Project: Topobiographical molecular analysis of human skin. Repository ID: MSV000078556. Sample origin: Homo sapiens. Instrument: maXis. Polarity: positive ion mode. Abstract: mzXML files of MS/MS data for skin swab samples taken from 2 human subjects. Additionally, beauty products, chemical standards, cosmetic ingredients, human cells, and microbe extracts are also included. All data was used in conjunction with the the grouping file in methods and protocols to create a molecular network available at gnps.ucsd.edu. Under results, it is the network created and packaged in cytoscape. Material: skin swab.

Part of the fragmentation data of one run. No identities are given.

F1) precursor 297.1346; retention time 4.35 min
105.0319,12 105.0671,17 107.0467,100 108.0503,20 132.0734,7 133.0648,13 134.0687,8 147.1229,9 173.1484,7 177.0876,26 209.1154,14 227.0987,7 233.1486,7 257.2435,24 262.0876,7 277.2107,15 279.0436,12 295.2201,11

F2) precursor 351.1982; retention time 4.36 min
97.0286,45 139.0778,41 151.0934,75 159.0260,39 167.1039,43 189.0860,39 207.2050,41 217.0899,43 225.1554,48 254.1155,41 257.1225,46 265.1251,43 281.1515,52 287.0729,41 291.1973,41 315.1549,43 349.1553,63 349.1953,100

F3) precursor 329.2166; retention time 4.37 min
105.0329,26 123.0789,6 141.0661,6 145.1233,7 149.0580,100 149.1293,9 155.1073,8 157.1204,8 262.1391,7 278.2136,7 291.1959,9 293.2068,20 294.2139,11 295.1836,8 295.2231,10 311.2188,14 313.1955,7 327.0759,8

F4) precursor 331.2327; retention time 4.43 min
105.0319,36 114.1126,5 135.1127,5 139.1083,15 149.0570,100 150.0616,22 151.1055,8 153.0929,6 196.1301,6 204.0604,6 259.2053,8 275.1847,9 293.2062,7 294.2167,9 295.2204,11 296.1969,7 313.2238,8 329.1460,7

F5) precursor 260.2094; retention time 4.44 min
95.0859,13 104.0648,8 105.0325,14 106.0849,100 107.0872,18 127.1125,10 141.0496,8 162.0084,7 171.1008,8 199.1009,8 199.1674,77 200.1703,21 202.0744,8 205.1098,7 217.0800,7 223.1373,8 242.2130,13 258.2523,10

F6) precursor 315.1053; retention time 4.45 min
98.1028,6 102.0914,8 105.0312,34 130.0795,8 133.1013,7 147.1132,7 149.0579,100 150.0596,16 155.1018,7 163.9068,7 177.0892,27 227.0747,7 228.0825,7 230.0777,6 235.0986,6 242.2086,6 277.1819,7 313.1609,14

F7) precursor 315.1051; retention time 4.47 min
105.0323,53 106.0363,7 109.0620,6 119.0855,7 133.0830,6 146.1046,6 149.0582,100 150.0594,15 151.0611,11 153.1248,6 163.0882,6 177.0869,30 183.1274,7 241.1454,6 249.2206,10 273.0960,7 277.2119,10 313.1618,8

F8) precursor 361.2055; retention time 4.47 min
105.0315,23 106.0325,9 121.0625,3 163.0732,100 164.0763,11 165.0721,3 171.1044,3 221.1194,5 229.1256,3 270.2156,3 321.1079,4

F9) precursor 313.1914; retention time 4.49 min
105.0322,27 107.0820,6 111.0790,6 117.0644,7 128.0197,6 149.0585,100 149.1313,7 150.0615,14 161.1325,7 189.1079,7 193.1207,6 205.1582,7 224.0827,7 226.0871,6 229.0323,6 241.1132,6 275.1934,21 311.2283,7

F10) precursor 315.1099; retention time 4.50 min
105.0326,47 106.0353,5 129.0543,5 149.0582,100 150.0628,15 163.0704,7 164.0789,5 177.0894,18 184.1054,5 215.1849,5 222.1968,5 229.1045,5 249.1868,5 257.1767,5 266.2237,4 298.2076,5 306.1007,4 313.1588,16

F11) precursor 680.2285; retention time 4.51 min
105.0683,4 107.0511,5 129.0905,5 179.1033,4 273.0763,5 319.6960,5 337.1019,83 338.1035,12 351.1808,5 365.1321,100 365.2184,5 366.1357,41 413.2650,5 419.1270,5 426.0750,4 457.1436,5 614.6953,5 677.3859,6

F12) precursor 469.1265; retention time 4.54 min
123.1121,87 127.0767,87 149.0585,77 153.0905,77 173.1380,77 176.9388,83 179.1061,87 202.1254,83 227.1377,90 229.1257,77 231.0557,77 233.0668,87 353.2369,83 370.3361,83 417.2680,80 441.1359,83 448.9538,100 467.2617,87

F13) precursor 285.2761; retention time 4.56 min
103.1219,8 106.0839,14 113.0581,22 139.1060,8 153.1273,15 169.1533,7 177.0895,7 200.1290,8 201.0779,7 209.1413,7 228.2446,8 229.0443,7 238.1906,8 240.2296,100 241.0527,7 241.2367,24 274.1352,8 275.0972,9

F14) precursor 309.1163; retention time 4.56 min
101.0588,55 109.1001,55 120.0866,58 123.1143,53 133.8524,53 149.1312,55 165.1359,65 176.0644,65 200.1290,68 201.1106,100 223.1610,53 229.1315,65 235.1107,53 236.0048,58 240.2339,73 262.1359,60 271.1642,58 296.1545,53

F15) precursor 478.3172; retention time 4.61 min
109.0973,11 121.1027,11 127.0072,11 129.0543,12 159.0963,13 227.1376,12 277.0495,13 283.1084,11 293.1717,11 298.2671,17 306.1250,11 316.2834,100 317.2828,31 324.1656,11 358.2937,14 361.1574,13 418.2442,12 419.2427,12

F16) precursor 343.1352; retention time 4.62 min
105.0319,32 106.0347,6 163.0732,100 164.0753,12 240.2309,44 241.2338,8 307.1852,3

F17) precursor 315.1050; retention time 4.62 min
105.0326,48 111.0832,9 149.0573,100 150.0626,9 151.0731,10 176.0750,5 177.0887,22 177.1557,6 178.0929,8 183.1005,5 195.0539,6 199.0729,5 199.1037,5 203.9553,6 225.0390,5 239.1274,5 243.1997,5 313.1581,26

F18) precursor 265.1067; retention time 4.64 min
111.0405,27 116.0491,12 129.0196,39 139.0045,14 141.0206,39 147.0311,23 147.0493,12 159.0313,16 166.9999,24 185.0092,53 202.0659,26 203.0190,37 204.0859,13 221.0325,27 229.0889,100 233.0848,12 249.1431,13 257.0652,61

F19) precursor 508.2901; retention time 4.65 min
101.0584,14 111.0423,26 129.0534,11 201.1104,17 265.1182,13 273.1679,100 274.1712,18 291.1780,7 401.2145,79 402.2179,21 403.2202,3 473.2733,100 474.2759,27 475.2785,6 491.2840,12 492.2865,5

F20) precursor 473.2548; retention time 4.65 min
101.0564,31 111.0432,32 129.0529,10 166.0928,5 183.0987,7 201.1091,50 202.1161,6 255.1548,21 256.1588,5 261.1062,6 265.1154,10 273.1672,23 329.1583,5 345.2337,5 401.2141,100 402.2189,27 403.2199,5 455.2606,5

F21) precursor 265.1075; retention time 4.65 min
92.9998,29 111.0405,45 125.0209,30 129.0202,71 133.0531,36 147.0333,50 166.9975,59 177.1239,30 185.0108,100 203.0227,77 229.0883,100 230.0985,33 233.1000,29 255.1338,31 257.0647,94 261.0554,29 263.1189,47 263.1992,33

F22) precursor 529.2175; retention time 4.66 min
91.0545,58 109.0973,58 149.0583,58 151.9903,60 161.0961,85 167.1064,65 187.1037,63 247.1220,60 282.1658,75 287.1604,60 293.2078,83 362.1442,60 419.2327,65 433.3366,60 462.3084,63 477.3202,100 495.3241,80 496.2885,65

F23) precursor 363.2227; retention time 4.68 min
105.0317,29 106.0352,15 117.0708,15 129.0557,28 145.1225,25 149.0584,15 155.0659,23 158.0697,15 163.0732,62 163.1288,32 164.0770,100 167.0679,19 201.1105,40 245.1343,34 269.1186,16 305.1170,17 337.2021,15 345.2258,22

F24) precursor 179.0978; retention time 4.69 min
91.0526,43 97.9891,37 103.0533,21 105.0312,99 106.0348,21 115.0485,21 117.0671,24 119.0887,21 123.0417,100 125.0031,23 129.0213,27 139.0193,24 146.9493,23 149.0293,21 161.0924,68 162.0951,30 163.1060,23 177.0859,46

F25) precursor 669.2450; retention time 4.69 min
111.0832,56 119.0857,72 141.0661,59 142.0800,65 143.0842,100 145.0970,76 157.1025,54 161.1340,54 206.1218,67 302.1827,56 312.2815,54 337.1024,85 347.1814,59 365.1341,80 369.2271,87 469.9448,61 528.2486,72 609.2410,63

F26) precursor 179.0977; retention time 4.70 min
91.0528,5 97.9900,14 105.0319,32 111.0937,5 115.0522,5 116.0042,5 117.0696,7 118.0754,10 123.0425,100 124.0442,16 131.0837,5 133.1037,6 147.0365,5 150.0627,9 152.0639,5 158.0423,6 161.0945,53 177.0871,15

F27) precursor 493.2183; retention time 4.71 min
105.0692,56 131.0883,64 135.0790,56 145.1019,58 171.0125,53 199.1151,51 223.0661,56 235.0616,53 250.1160,53 253.0664,56 255.2451,51 267.1556,67 271.0867,87 277.1026,56 301.1538,60 401.2149,96 490.2331,53 491.2587,100

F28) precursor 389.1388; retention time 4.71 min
105.0323,56 106.0497,50 110.1047,46 139.0357,48 141.1276,52 149.0196,46 217.0819,58 235.1719,48 251.0457,100 252.0439,46 253.1151,56 273.2210,46 285.2799,54 289.1823,52 354.1492,46 373.1893,81 378.6657,46 387.1815,46

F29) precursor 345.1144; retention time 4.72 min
93.0708,3 105.0321,36 106.0352,10 130.0637,4 143.1042,4 149.1313,3 163.0731,100 164.0770,14 165.0824,3 177.0844,5 192.0750,3 200.0869,3 203.1272,3 209.1173,4 240.2301,11 250.1191,4 257.0588,4 328.1517,3

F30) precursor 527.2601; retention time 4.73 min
127.0678,46 136.1208,48 137.0618,46 185.0833,48 201.0780,54 203.1017,48 216.1368,48 227.1431,81 244.2583,52 261.1060,77 339.6528,50 360.0816,48 362.1823,48 433.0307,54 473.3613,75 489.2787,50 495.3326,100 499.7362,63

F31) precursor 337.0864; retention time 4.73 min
105.0316,30 111.0441,7 172.8085,4 177.0886,100 177.1760,5 195.1001,8 201.1104,18 217.0848,5 229.0143,4 268.1542,4 274.0826,6 275.0793,5 277.0861,4 314.0583,4 318.1587,5 319.1883,8 335.1788,7 335.2140,8

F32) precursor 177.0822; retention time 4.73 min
105.0322,100 106.0356,21 115.0576,5 117.9308,5 119.0844,5 123.0410,25 128.9528,4 130.0093,4 161.0558,6 165.9802,4

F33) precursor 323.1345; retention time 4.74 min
105.0325,17 177.0893,100 178.0921,13 201.1096,12

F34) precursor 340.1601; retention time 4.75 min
105.0317,22 106.0336,4 163.0732,7 177.0892,100 178.0912,13 201.1095,15 338.1061,3

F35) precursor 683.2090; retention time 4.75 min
105.0318,13 163.0709,16 167.0000,30 177.0867,28 179.0002,15 185.0092,27 197.0097,11 239.0575,12 257.0689,16 275.0774,11 337.1032,24 345.1275,100 361.1009,20 365.1343,77 366.1368,30 367.1101,14 379.1018,35 380.1071,13

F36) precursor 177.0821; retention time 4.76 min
96.9581,9 105.0328,100 106.0360,7 115.0575,8 117.9848,9 119.9102,13 121.0603,8 122.0093,8 123.0407,31 155.0647,11

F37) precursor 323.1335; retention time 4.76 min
105.0324,43 123.0427,8 123.0739,4 129.0679,4 133.9790,5 165.0900,4 177.0891,100 178.0923,17 187.1718,4 195.0957,4 201.1107,12 202.1123,7 247.2378,6 282.9981,4 285.2797,9 291.1566,4 306.1783,5 321.1997,9

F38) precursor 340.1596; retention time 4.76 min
77.0220,5 105.0326,33 111.0790,6 111.1141,6 123.1120,5 143.0876,5 163.0732,58 176.0777,5 177.0891,100 178.0906,9 179.0927,6 201.1058,14 202.1181,5 247.2096,6 278.1129,5 294.1599,5 337.1027,8 338.1060,37

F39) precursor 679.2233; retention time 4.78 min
127.0745,4 227.1306,3 233.1487,4 269.1448,3 328.9765,4 335.2104,6 337.1024,59 338.1041,13 339.1049,5 353.2200,4 365.1319,100 366.1360,41 367.1342,6 381.1768,3 423.2278,3 491.1775,3 663.3569,5 677.4174,4

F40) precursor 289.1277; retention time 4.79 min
106.0333,38 106.0853,75 127.1103,42 141.0921,38 144.0834,38 161.0962,37 163.0679,38 166.0929,43 181.0911,43 201.1112,100 205.0813,48 212.0670,40 227.1911,38 235.1383,48 245.1899,63 253.1752,37 255.1339,38 256.2021,40

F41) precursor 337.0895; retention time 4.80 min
142.9354,8 143.1043,9 149.0560,9 155.0901,8 167.0372,8 177.0843,14 181.1553,9 187.0929,9 239.9676,9 250.0216,10 262.2616,11 267.1199,9 275.0776,10 295.0800,10 313.1183,8 317.2055,14 319.2768,9 335.2169,100

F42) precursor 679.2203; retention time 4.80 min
137.0968,4 167.0372,5 191.0651,4 251.0444,6 310.2822,4 335.2137,12 336.2213,8 337.1016,74 337.2242,6 338.1057,19 339.1079,4 365.1334,100 366.1356,24 367.1363,9 389.2698,4 562.7963,4 647.3504,4 677.3912,4

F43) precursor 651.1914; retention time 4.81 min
123.0768,5 125.1010,5 213.1280,6 229.0745,5 261.1038,7 295.2316,5 301.0848,5 311.1898,5 323.1964,5 325.0398,5 335.2212,15 336.2258,13 337.1025,100 338.1070,27 339.1048,5 365.1367,10 401.2302,5 649.3418,6

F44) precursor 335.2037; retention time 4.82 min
105.0333,29 106.0784,22 121.1041,17 149.0573,36 150.0611,51 169.1276,18 176.0962,20 205.1127,18 215.0509,17 229.1497,18 245.0669,17 247.1754,20 279.0488,17 299.2214,17 300.0577,20 318.1978,19 333.1612,100 333.2012,70

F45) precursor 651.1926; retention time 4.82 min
117.0666,4 149.1313,4 166.0955,4 227.1228,8 247.1503,4 259.1670,4 261.1065,4 288.2867,10 309.2010,4 335.2174,23 336.2190,8 337.1014,100 338.1075,24 339.1074,10 351.2444,4 365.1354,6 578.0096,4 649.4336,5

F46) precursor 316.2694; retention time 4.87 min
105.0322,26 149.0580,100 150.0617,13 155.1044,7 159.1140,3 177.0886,13 205.1954,3 221.2290,4 251.1974,4 260.0818,3 261.1843,4 279.1906,6 280.2611,8 297.2069,3 298.2712,7 299.2798,5 307.1802,3

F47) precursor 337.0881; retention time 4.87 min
99.1157,57 106.0375,52 109.1015,55 126.1328,61 133.1014,48 153.0881,64 173.1198,48 183.1330,50 189.1327,61 220.0153,48 223.0930,50 233.1579,64 237.1457,50 279.1419,52 306.1636,52 316.2644,64 335.1823,100 335.2223,50

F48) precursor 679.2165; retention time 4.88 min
105.0693,3 107.0821,5 163.0717,3 181.1340,3 187.1148,3 209.1357,3 227.0689,3 231.1254,3 337.1015,58 338.1069,13 339.1141,3 352.8635,3 352.9643,4 365.1349,100 365.1883,5 366.1369,27 367.1476,4 605.3757,3

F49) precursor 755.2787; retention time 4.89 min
133.0625,35 151.0776,34 168.0930,35 223.1301,41 227.1588,49 271.1481,36 291.1365,46 296.0967,46 314.1818,43 337.0992,61 365.1303,100 369.9691,41 444.1897,34 455.1913,49 500.1322,34 505.2495,36 638.3779,43 753.3844,36

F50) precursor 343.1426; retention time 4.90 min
98.9752,4 105.0314,45 106.0361,6 107.0842,3 123.0416,4 149.0998,3 163.0735,100 164.0764,16 165.0877,3 183.0926,3 192.1082,4 240.2327,3 249.1392,4 261.1650,4 273.1850,4 298.1117,4 341.1973,4 341.2823,3

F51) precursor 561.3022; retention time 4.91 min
213.1095,33 227.1228,40 231.1229,21 245.1360,24 261.1103,25 355.2076,48 369.2183,25 373.2207,95 374.2220,24 383.2065,19 387.2330,49 388.2371,29 401.2154,62 415.2296,42 525.3022,38 543.3147,100 544.3174,32 545.3129,19

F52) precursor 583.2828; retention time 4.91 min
95.0918,91 123.0372,60 141.0875,66 153.0881,63 191.1477,69 219.0761,69 227.1293,66 237.1120,66 251.0949,71 277.2021,63 301.0919,63 366.1472,77 369.2161,83 375.2166,77 409.2146,74 433.2296,63 505.3031,63 581.3261,100

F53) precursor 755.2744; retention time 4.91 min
101.0590,55 119.0817,82 129.0737,100 143.0816,49 167.0866,55 177.0447,47 181.0969,61 195.1153,73 210.1318,59 292.1415,51 313.1691,61 337.1020,75 387.2173,67 395.1789,71 434.2206,78 462.1124,69 489.2894,49 614.2936,61

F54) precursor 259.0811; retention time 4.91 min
103.0735,47 105.0326,43 109.0621,47 133.0556,45 148.1207,57 151.0654,51 157.1226,45 161.1115,45 164.0801,72 177.0871,47 197.0222,45 216.1691,47 217.0784,43 219.2038,51 223.0959,45 225.0244,47 257.0367,60 257.2455,100

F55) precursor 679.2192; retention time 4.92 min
163.0706,5 259.0807,5 286.0064,5 303.1134,4 335.2157,6 337.1015,76 338.1062,13 339.1098,6 350.1983,4 365.0813,6 365.1341,100 366.1364,45 407.1741,5 444.0896,5 595.2679,5 644.3091,4 677.3818,6 677.4186,6

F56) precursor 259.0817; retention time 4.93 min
111.0435,46 137.1317,38 138.0950,48 139.0733,40 147.1182,40 163.0706,40 164.0738,38 165.0876,44 166.0853,38 182.1603,44 201.0049,40 202.1820,40 203.1386,52 212.2119,50 215.1822,46 217.0849,46 221.0782,46 257.2444,100

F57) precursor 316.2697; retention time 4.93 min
105.0322,56 121.0648,10 135.1169,14 149.0571,100 150.0612,10 171.0958,11 172.1063,11 177.0903,38 188.0433,7 237.2467,8 250.2540,15 251.2556,8 262.2520,11 268.2584,7 280.2614,47 281.2610,13 298.2710,38 299.2753,13

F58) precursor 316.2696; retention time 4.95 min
105.0313,24 106.0388,7 109.0995,5 121.1026,4 123.0415,4 125.1313,5 149.0583,100 150.0606,22 177.0879,34 178.0903,8 229.1017,4 243.2186,4 280.2590,25 281.2628,12 282.1928,4 298.2701,32 299.2722,5 314.1633,7

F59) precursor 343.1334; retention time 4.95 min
105.0316,37 106.0358,4 134.1080,3 139.1084,6 150.0578,3 154.9806,3 163.0744,100 164.0759,13 189.1135,6 249.1203,3 285.0220,3 288.0037,3 309.1866,3 323.1703,4 341.2230,3

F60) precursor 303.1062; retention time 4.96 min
105.0305,23 113.0584,27 123.1155,29 131.0792,26 137.0471,24 144.9822,24 149.0574,100 163.0694,92 196.0634,23 199.0646,26 216.0638,24 224.0531,28 243.0832,24 243.1318,24 267.1932,28 269.1026,30 292.8896,24 301.1371,28
